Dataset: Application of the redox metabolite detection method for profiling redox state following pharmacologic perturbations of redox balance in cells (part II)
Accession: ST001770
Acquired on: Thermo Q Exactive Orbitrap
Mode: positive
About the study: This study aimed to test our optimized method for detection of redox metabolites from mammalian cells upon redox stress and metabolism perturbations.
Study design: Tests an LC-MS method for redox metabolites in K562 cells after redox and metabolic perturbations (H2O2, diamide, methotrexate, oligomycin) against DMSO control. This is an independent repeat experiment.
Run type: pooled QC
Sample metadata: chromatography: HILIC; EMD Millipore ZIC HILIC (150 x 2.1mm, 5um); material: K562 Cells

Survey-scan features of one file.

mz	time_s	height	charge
213.094	245	5.9e4	-
262.143	245	5.4e4	-
103.751	245	5.0e4	-
282.221	247	9.0e4	-
186.196	247	8.8e4	-
180.065	247	6.7e4	-
200.183	247	3.9e4	-
136.021	249	1.4e5	-
403.304	249	7.6e4	-
364.988	249	7.1e4	-
394.352	249	6.8e4	-
168.011	251	1.2e5	-
412.859	251	8.5e4	-
169.122	251	4.8e4	-
167.081	251	3.9e4	-
391.283	253	1.5e5	-
482.404	253	1.0e5	-
532.439	253	1.0e5	-
511.138	253	9.4e4	-
242.222	253	8.5e4	-
338.018	253	8.1e4	-
163.075	253	7.4e4	-
446.979	253	7.0e4	-
365.206	253	6.9e4	-
151.111	253	5.0e4	-
126.091	253	5.0e4	-
111.092	256	7.5e4	-
193.133	256	7.4e4	-
120.065	256	5.8e4	-
418.931	258	1.6e5	-
90.055	258	1.2e5	-
620.435	258	1.2e5	-
100.112	258	9.8e4	-
746.603	258	9.2e4	-
869.940	258	8.8e4	-
214.099	258	8.3e4	-
400.243	258	8.2e4	-
319.019	258	8.0e4	-
449.366	258	6.6e4	-
279.231	258	6.5e4	-
